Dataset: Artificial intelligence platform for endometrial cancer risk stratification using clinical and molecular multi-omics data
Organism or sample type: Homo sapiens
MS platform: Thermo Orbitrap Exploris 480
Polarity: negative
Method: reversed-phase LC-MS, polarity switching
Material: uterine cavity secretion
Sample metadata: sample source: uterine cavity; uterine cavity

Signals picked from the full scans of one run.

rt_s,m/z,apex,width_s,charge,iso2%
430,510.253,7.9e5,5,1,-
430,210.077,6.9e5,4,-,-
431,371.172,5.4e6,3,1,-
431,407.280,3.2e6,3,1,-
431,226.181,7.4e5,4,-,-
431,543.376,6.8e5,3,-,-
431,625.359,6.4e5,5,1,-
432,243.160,1.3e6,3,-,-
432,323.186,6.5e5,4,-,-
432,312.176,6.4e5,5,2,-
432,321.147,6.4e5,6,-,-
432,242.176,1.7e6,4,1,-
432,469.365,1.3e6,3,1,-
433,96.960,1.6e6,17,-,-
433,227.165,8.4e5,5,-,-
433,213.186,7.1e5,5,-,-
434,473.218,5.4e6,5,1,-
434,263.628,2.7e6,7,2,-
434,510.228,2.4e6,4,1,-
434,241.181,8.2e5,25,-,-
434,248.133,4.2e6,5,1,-
434,298.239,1.9e6,4,1,-
434,249.186,1.7e6,4,-,-
434,401.302,1.4e6,4,1,-
434,275.144,1.3e6,3,-,-
434,191.108,8.0e5,7,-,-
434,233.155,7.3e5,8,1,-
434,532.210,5.4e5,4,-,-
435,83.025,3.9e6,4,-,-
435,489.213,3.7e6,4,1,5
435,429.192,1.0e6,5,1,-
435,237.150,9.6e5,4,-,-
435,478.198,8.3e5,4,1,-
435,375.138,5.3e5,4,-,-
436,539.407,3.6e6,4,1,6
436,121.030,3.2e6,12,-,-
436,279.158,9.1e5,4,-,-
436,239.165,7.0e5,5,-,-
436,272.166,6.2e5,3,-,-
436,213.150,3.7e6,5,1,-
437,530.310,2.1e6,5,1,-
437,533.284,7.0e5,4,1,-
438,395.190,3.5e6,5,1,-
438,225.186,2.8e6,4,1,-
438,413.197,2.5e6,4,1,-
438,445.296,2.2e6,5,1,-
438,367.213,1.6e6,4,1,-
438,567.317,1.2e6,5,1,-
438,182.074,9.9e5,3,-,-
438,343.213,7.2e5,4,1,-
438,247.170,6.9e5,4,-,-
438,231.175,6.9e5,4,-,-
438,471.135,1.1e6,4,-,-
438,255.197,9.4e5,5,-,-
438,390.240,9.3e5,4,1,-
438,179.108,8.2e5,3,-,-
438,473.132,6.6e5,3,-,-
438,430.296,6.1e5,4,1,-
439,235.170,4.6e6,4,1,-
439,524.244,3.4e6,9,1,6
439,546.226,8.0e5,7,1,-
440,289.106,4.1e6,4,1,-
440,371.109,1.0e6,4,-,-
440,275.165,1.0e6,4,1,-
440,245.116,9.6e5,3,-,-
440,179.144,9.4e5,3,-,-
440,374.083,5.4e5,4,-,-
440,391.285,2.7e6,5,1,-
440,342.228,8.8e5,5,1,-
440,377.269,7.7e5,4,-,-
440,427.216,6.9e5,5,1,-
440,352.102,6.8e5,4,-,-
440,281.176,6.0e5,11,1,-
441,227.108,9.3e5,3,1,-
442,194.082,5.1e6,3,1,-
442,193.123,4.8e6,4,1,-
442,374.291,1.5e6,3,-,-
442,279.614,1.0e6,9,2,-
442,211.113,7.1e5,5,1,-
442,275.126,5.6e5,3,-,-
442,249.150,4.3e6,3,1,-
442,89.024,3.2e6,29,1,-
442,243.197,2.1e6,4,1,-
442,233.103,1.7e6,3,-,-
442,372.275,9.5e5,5,1,-
442,287.223,9.0e5,5,1,-
442,215.165,6.9e5,4,-,-
442,209.118,5.4e5,3,-,-
443,83.025,4.1e6,9,-,-
443,478.198,2.1e6,5,1,-
443,285.126,1.6e6,5,1,-
443,325.202,5.5e5,4,-,-
444,585.286,1.6e6,4,1,-
444,310.239,1.2e6,4,1,-
444,399.221,3.4e6,8,1,-
444,481.281,1.8e6,5,1,-
444,167.108,9.6e5,4,-,-
444,300.254,7.3e5,4,-,-
445,323.186,1.6e6,3,1,-
445,431.317,1.1e6,4,1,-
